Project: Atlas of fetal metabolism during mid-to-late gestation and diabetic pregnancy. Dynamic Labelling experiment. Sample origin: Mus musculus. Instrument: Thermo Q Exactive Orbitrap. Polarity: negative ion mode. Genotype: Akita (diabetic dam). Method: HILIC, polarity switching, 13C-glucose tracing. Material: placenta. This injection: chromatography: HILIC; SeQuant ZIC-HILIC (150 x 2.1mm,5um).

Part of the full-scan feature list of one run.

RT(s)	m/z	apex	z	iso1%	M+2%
211	201.0560	9.3e4	-	-	-
211	129.0152	7.4e4	-	-	-
211	172.0963	6.2e4	-	-	-
211	221.0108	5.6e4	-	-	-
211	350.1074	5.5e4	-	-	-
211	276.0838	5.1e4	-	-	-
211	237.0867	4.4e4	-	-	-
211	133.0296	3.2e4	-	-	-
211	456.8322	3.1e4	-	-	-
211	248.1489	2.9e4	-	-	-
211	118.0291	2.9e4	-	-	-
211	326.1861	2.7e4	-	-	-
211	320.8940	2.3e4	-	-	-
215	115.0189	1.8e5	-	-	-
215	310.8761	9.0e4	-	-	-
215	192.9965	6.2e4	-	-	-
215	192.0642	5.7e4	-	-	-
215	201.0365	5.3e4	-	-	-
215	230.1131	4.3e4	-	-	-
215	72.9916	3.2e4	-	-	-
215	302.0647	2.9e4	-	-	-
215	269.9777	2.0e4	-	-	-
218	317.1238	1.6e5	1	16	-
218	73.0280	1.2e5	-	-	-
218	416.8399	7.8e4	-	-	-
218	202.0276	5.8e4	-	-	-
218	246.8966	4.8e4	-	-	-
218	114.0226	4.8e4	-	-	-
218	265.1467	4.3e4	-	-	-
222	328.0439	4.0e4	-	-	-
222	251.0773	2.9e4	-	-	-
222	846.5828	2.2e4	-	-	-
222	253.0850	1.6e4	-	-	-
225	226.0819	5.2e4	-	-	-
225	219.0760	3.8e4	-	-	-
225	198.9528	3.6e4	-	-	-
225	220.9347	3.1e4	-	-	-
225	360.0697	2.9e4	-	-	-
225	352.8602	2.2e4	-	-	-
225	260.9275	2.1e4	-	-	-
225	202.0706	2.0e4	-	-	-
225	336.3257	1.7e4	-	-	-
228	351.1309	1.1e5	-	-	-
228	204.0626	8.5e4	-	-	-
228	308.1237	6.6e4	-	-	-
228	222.0288	5.5e4	-	-	-
228	173.9827	3.6e4	-	-	-
228	185.0916	2.9e4	-	-	-
228	224.0113	2.0e4	-	-	-
228	248.0529	1.8e4	-	-	-
228	72.0076	1.6e4	-	-	-
228	260.1278	1.5e4	-	-	-
231	159.0759	1.4e5	-	-	-
231	306.0565	3.6e4	-	-	-
231	119.9454	2.9e4	-	-	-
231	415.1815	2.8e4	-	-	-
231	149.0438	2.7e4	-	-	-
231	209.0892	1.6e4	-	-	-
231	316.1750	1.1e4	-	-	-
231	294.2424	8.4e3	-	-	-
235	162.9588	1.5e5	-	-	-
235	164.0564	4.7e4	-	-	-
235	286.8891	2.6e4	-	-	-
235	190.0082	2.5e4	-	-	-
235	239.0636	1.2e4	-	-	-
238	156.1014	1.3e5	1	9	-
238	322.1128	1.1e5	1	17	-
238	155.0082	8.8e4	1	17	-
238	265.0430	5.9e4	-	-	-
238	173.0075	4.6e4	-	-	-
238	220.0916	3.9e4	-	-	-
238	218.1020	3.9e4	-	-	-
238	196.0712	3.9e4	-	-	-
238	296.0987	3.4e4	-	-	-
238	180.9246	2.8e4	-	-	-
238	176.0549	2.7e4	-	-	-
238	110.0344	2.6e4	-	-	-
238	246.0561	2.5e4	-	-	-
238	110.0231	2.4e4	-	-	-
238	305.0354	2.0e4	-	-	-
238	262.8707	1.9e4	-	-	-
238	255.9803	1.6e4	-	-	-
238	302.8631	1.3e4	-	-	-
238	359.8687	1.0e4	-	-	-
238	168.0649	8.9e3	-	-	-
238	221.1170	8.1e3	-	-	-
241	243.0609	1.9e5	1	13	-
241	279.0377	1.2e5	1	13	35
241	189.0866	1.1e5	-	-	-
241	244.9044	9.7e4	-	-	-
241	150.0156	8.0e4	-	-	-
241	195.0430	7.2e4	-	-	-
241	130.0402	2.7e4	-	-	-
241	200.0551	1.7e4	-	-	-
241	170.0443	1.7e4	-	-	-
241	123.0006	1.1e4	-	-	-
241	199.0710	1.1e4	-	-	-
241	153.0288	1.0e4	-	-	-
245	245.0766	1.1e5	1	11	-
245	166.0065	8.5e4	-	-	-
245	198.1121	6.9e4	-	-	-
245	253.0752	4.1e4	-	-	-
245	253.0488	2.3e4	-	-	-
245	267.0587	1.8e4	-	-	-
245	135.0646	1.8e4	-	-	-
245	281.0533	1.8e4	-	-	-
245	173.9559	1.1e4	-	-	-
248	310.0953	5.5e4	1	18	-
248	136.0266	4.8e4	-	-	-
248	302.9685	3.7e4	-	-	-
248	236.9968	3.5e4	-	-	-
248	126.0180	3.3e4	-	-	-
248	91.0385	3.2e4	-	-	-
248	206.0046	3.1e4	-	-	-
248	194.0015	3.1e4	-	-	-
248	318.9424	2.7e4	-	-	-
248	140.9846	2.4e4	-	-	-
248	92.0239	2.2e4	-	-	-
248	134.0217	2.1e4	-	-	-
248	447.2076	2.0e4	-	-	-
248	384.9139	1.9e4	-	-	-
248	192.9882	1.8e4	-	-	-
248	346.0550	1.6e4	-	-	-
248	139.0496	1.6e4	-	-	-
248	174.0393	1.4e4	-	-	-
248	316.1152	1.4e4	-	-	-
248	190.0705	1.2e4	-	-	-
248	125.8987	1.1e4	-	-	-
248	210.0428	1.1e4	-	-	-
248	220.0158	1.1e4	-	-	-
251	197.0042	8.2e4	-	-	-
251	172.9855	7.0e4	-	-	-
251	262.9762	4.6e4	-	-	-
251	144.0286	3.7e4	-	-	-
251	278.9500	3.6e4	-	-	-
251	404.1291	3.1e4	-	-	-
251	318.0804	3.0e4	-	-	-
251	182.0114	2.4e4	-	-	-
251	128.0387	2.2e4	-	-	-
251	267.0973	2.0e4	-	-	-
251	137.0227	2.0e4	-	-	-
251	212.9782	1.8e4	-	-	-
251	304.0649	1.8e4	-	-	-
251	209.0529	1.6e4	-	-	-
251	295.9728	1.6e4	-	-	-
251	94.9822	1.5e4	-	-	-
251	194.9044	1.4e4	-	-	-
251	327.9836	1.4e4	-	-	-
251	232.9232	1.2e4	-	-	-
251	207.0480	1.2e4	-	-	-
251	294.1080	1.0e4	-	-	-
251	138.0543	8.8e3	-	-	-
255	144.0438	1.5e5	-	-	-
255	187.0709	1.4e5	1	10	-
255	313.1368	9.7e4	-	-	-
255	207.0760	8.2e4	-	-	-
255	168.0261	8.0e4	-	-	-
255	130.0793	5.6e4	-	-	-
255	219.0971	4.7e4	-	-	-
255	343.1105	4.5e4	-	-	-
255	249.0061	3.8e4	-	-	-
255	218.0188	3.7e4	-	-	-
255	113.0592	2.4e4	-	-	-
255	229.0580	2.3e4	-	-	-
255	208.0188	2.0e4	-	-	-
255	366.8420	1.6e4	-	-	-
255	253.1181	1.3e4	-	-	-
255	179.0785	1.2e4	-	-	-
255	70.0283	1.1e4	-	-	-
255	234.1333	1.1e4	-	-	-
255	433.9470	1.1e4	-	-	-
255	163.1113	1.0e4	-	-	-
255	142.0493	9.7e3	-	-	-
255	126.0545	9.6e3	-	-	-
255	105.0541	8.8e3	-	-	-
255	108.0202	8.2e3	-	-	-
258	74.0232	1.1e5	-	-	-
258	158.0806	9.2e4	-	-	-
258	278.1232	7.8e4	1	15	-
258	188.0443	5.8e4	-	-	-
258	104.0337	3.6e4	-	-	-
258	187.0960	3.5e4	-	-	-
258	176.0006	2.9e4	-	-	-
258	176.0702	2.9e4	-	-	-
258	84.0439	2.6e4	-	-	-
258	223.0269	2.1e4	-	-	-
258	284.1433	2.0e4	-	-	-
258	185.0553	1.6e4	-	-	-
258	200.1722	1.4e4	-	-	-
258	125.0956	1.3e4	-	-	-
258	250.0554	1.1e4	-	-	-
258	221.1168	9.1e3	-	-	-
261	204.9117	1.9e5	-	-	-
261	283.1625	1.1e5	-	-	-
261	130.0897	9.1e4	-	-	-
261	170.0778	7.3e4	-	-	-
261	122.9741	5.3e4	-	-	-
261	260.8785	3.4e4	-	-	-
261	326.8498	3.1e4	-	-	-
261	366.1022	2.9e4	-	-	-
261	130.0937	2.7e4	-	-	-
261	225.0536	2.4e4	-	-	-
261	174.0154	2.3e4	-	-	-
261	417.1780	2.1e4	-	-	-
261	141.0904	1.9e4	-	-	-
261	214.0682	1.8e4	-	-	-
261	155.1061	1.8e4	-	-	-
261	304.0511	1.4e4	-	-	-
261	208.0964	1.3e4	-	-	-
261	208.9843	1.3e4	-	-	-
261	208.9332	1.3e4	-	-	-
261	461.1580	9.8e3	-	-	-
261	305.2142	9.5e3	-	-	-
261	223.1074	9.4e3	-	-	-
261	242.1020	9.3e3	-	-	-
265	185.0204	2.0e5	-	-	-
265	203.0658	8.7e4	-	-	-
265	301.1189	8.5e4	-	-	-
265	337.0426	7.8e4	1	21	-
265	117.0541	2.7e4	-	-	-
265	166.0454	2.7e4	-	-	-
265	418.1817	1.7e4	-	-	-
265	359.1226	1.3e4	-	-	-
265	136.0386	9.8e3	-	-	-
268	101.0228	1.4e5	-	-	-
268	205.0079	4.5e4	-	-	-
268	103.0133	3.2e4	-	-	-
268	161.0438	3.2e4	-	-	-
268	206.0007	2.7e4	-	-	-
268	204.9691	2.6e4	-	-	-
268	220.9430	2.0e4	-	-	-
268	322.0075	1.9e4	-	-	-
268	365.1334	1.9e4	-	-	-
268	196.0636	1.8e4	-	-	-
268	123.0048	1.8e4	-	-	-
268	229.0703	1.4e4	-	-	-
268	256.0925	1.4e4	-	-	-
268	328.1539	1.2e4	-	-	-
271	85.0279	1.9e5	-	-	-
271	294.9919	1.6e5	-	-	-
271	319.0751	1.1e5	-	-	-
271	188.0346	7.9e4	-	-	-
271	224.0889	6.2e4	-	-	-
271	183.0258	4.9e4	-	-	-
271	143.0333	4.1e4	-	-	-
271	137.0340	4.1e4	-	-	-
271	293.9958	3.4e4	-	-	-
271	270.1005	3.1e4	-	-	-
271	132.8662	1.2e4	-	-	-
274	155.0445	1.2e5	-	-	-
274	100.0388	9.1e4	-	-	-
274	286.0895	5.0e4	-	-	-
274	180.0319	4.2e4	-	-	-
274	492.1689	3.9e4	-	-	-
274	157.0238	3.8e4	-	-	-
274	265.1215	3.3e4	-	-	-
274	329.0464	2.7e4	-	-	-
274	262.0272	2.5e4	-	-	-
274	105.0442	2.4e4	-	-	-
274	107.0235	2.4e4	-	-	-
274	182.0556	2.2e4	-	-	-
274	121.0503	2.1e4	-	-	-
274	141.0151	2.1e4	-	-	-
274	340.1294	2.0e4	-	-	-
274	404.1654	1.8e4	-	-	-
274	269.2474	1.8e4	-	-	-
274	248.0785	1.3e4	-	-	-
274	145.1217	1.3e4	-	-	-
274	122.0344	1.1e4	-	-	-
274	220.9821	1.1e4	-	-	-
274	199.0363	1.1e4	-	-	-
277	305.0278	1.2e5	-	-	-
277	225.0978	1.0e5	-	-	-
277	142.9945	8.1e4	-	-	-
277	113.0340	7.9e4	-	-	-
277	322.0583	6.1e4	-	-	-
277	470.1868	5.0e4	-	-	-
277	307.1035	4.7e4	-	-	-
277	351.0541	3.8e4	-	-	-
277	123.0547	2.6e4	-	-	-
277	478.1586	2.5e4	-	-	-
277	255.1087	2.4e4	-	-	-
277	180.0986	2.3e4	-	-	-
277	535.1514	2.3e4	-	-	-
277	158.9683	2.2e4	-	-	-
277	186.1120	2.1e4	-	-	-
277	150.0656	2.1e4	-	-	-
277	169.0854	1.5e4	-	-	-
277	350.1076	1.3e4	-	-	-
277	138.9859	1.2e4	-	-	-
280	259.1286	1.6e5	1	10	-
280	160.0962	1.3e5	-	-	-
280	268.0693	1.1e5	-	-	-
280	264.1075	1.0e5	-	-	-
280	270.0824	8.2e4	-	-	-
280	158.1170	8.1e4	-	-	-
280	281.0875	7.7e4	-	-	-
280	293.1130	5.2e4	-	-	-
280	192.0320	4.0e4	-	-	-
280	348.0895	3.7e4	-	-	-
280	178.0529	2.5e4	-	-	-
280	584.3012	1.9e4	-	-	-
280	294.1777	1.9e4	-	-	-
280	177.0905	1.9e4	-	-	-
280	272.0887	1.6e4	-	-	-
280	152.0467	1.5e4	-	-	-
280	182.9871	1.5e4	-	-	-
280	159.0283	1.3e4	-	-	-
280	242.1748	1.3e4	-	-	-
280	155.0697	1.3e4	-	-	-
280	302.0633	1.2e4	-	-	-
280	185.0440	1.2e4	-	-	-
280	149.0591	1.1e4	-	-	-
284	144.9738	1.9e5	-	-	-
284	171.0758	1.5e5	-	-	-
284	384.1505	1.2e5	1	17	-
284	422.1063	9.2e4	1	16	-
284	171.0646	8.0e4	-	-	-
284	187.0834	6.8e4	-	-	-
284	142.0645	6.1e4	-	-	-
284	127.0748	5.4e4	-	-	-
284	116.0744	4.8e4	-	-	-
284	157.0965	4.0e4	-	-	-
284	284.0349	3.7e4	-	-	-
284	222.0343	3.2e4	-	-	-
284	116.0644	3.2e4	-	-	-
284	615.3426	3.0e4	-	-	-
284	381.1859	2.6e4	-	-	-
284	316.0647	2.5e4	-	-	-
284	498.2643	2.5e4	-	-	-
284	220.1176	2.4e4	-	-	-
284	279.0973	2.4e4	-	-	-
284	437.0721	2.2e4	-	-	-
284	187.0598	2.2e4	-	-	-
284	635.2699	2.1e4	-	-	-
284	312.0900	2.1e4	-	-	-
284	364.0636	2.0e4	-	-	-
284	200.1024	2.0e4	-	-	-
284	165.0753	2.0e4	-	-	-
284	221.1533	1.8e4	-	-	-
284	233.0764	1.8e4	-	-	-
284	116.9329	1.7e4	-	-	-
284	138.9996	1.6e4	-	-	-
284	297.2420	1.6e4	-	-	-
284	95.0235	1.3e4	-	-	-
284	125.0592	1.2e4	-	-	-
284	155.0809	1.2e4	-	-	-
284	271.2267	1.1e4	-	-	-
284	185.9629	1.1e4	-	-	-
287	320.1599	1.7e5	-	-	-
287	173.0551	1.6e5	-	-	-
287	160.0598	1.0e5	-	-	-
287	198.9903	8.3e4	-	-	-
287	434.2098	5.0e4	-	-	-
287	134.0806	4.9e4	-	-	-
287	128.0700	4.7e4	-	-	-
287	141.0653	4.6e4	-	-	-
287	159.0910	4.3e4	-	-	-
287	220.0812	4.1e4	-	-	-
287	156.0624	4.0e4	-	-	-
287	419.0615	4.0e4	-	-	-
287	880.5419	3.8e4	-	-	-
287	117.0672	3.7e4	-	-	-
287	763.4637	3.7e4	-	-	-
287	730.3669	3.7e4	-	-	-
287	317.1310	3.6e4	-	-	-
287	529.3063	3.5e4	-	-	-
287	267.0333	3.4e4	-	-	-
287	295.1492	3.4e4	-	-	-
287	613.2878	3.3e4	-	-	-
287	134.9714	3.3e4	-	-	-
287	267.0841	3.1e4	-	-	-
287	127.0496	3.1e4	-	-	-
287	281.0295	3.0e4	-	-	-
287	265.0555	3.0e4	-	-	-
287	77.9681	2.8e4	-	-	-
287	847.4454	2.8e4	-	-	-
287	204.0784	2.7e4	-	-	-
287	212.0580	2.6e4	-	-	-
287	518.1912	2.5e4	-	-	-
287	262.0533	2.4e4	-	-	-
287	184.1074	2.1e4	-	-	-
287	143.0445	2.0e4	-	-	-
287	150.0213	1.9e4	-	-	-
287	296.2579	1.9e4	-	-	-
287	127.9710	1.9e4	-	-	-
287	964.5235	1.9e4	-	-	-
287	213.0762	1.8e4	-	-	-
287	162.0756	1.8e4	-	-	-
287	306.0750	1.8e4	-	-	-
287	215.0910	1.7e4	-	-	-
287	386.1801	1.7e4	-	-	-
287	174.0755	1.5e4	-	-	-
287	228.0975	1.5e4	-	-	-
287	496.2097	1.5e4	-	-	-
287	283.1320	1.5e4	-	-	-
287	188.0913	1.4e4	-	-	-
287	299.2577	1.3e4	-	-	-
287	199.1324	1.2e4	-	-	-
287	146.9858	1.2e4	-	-	-
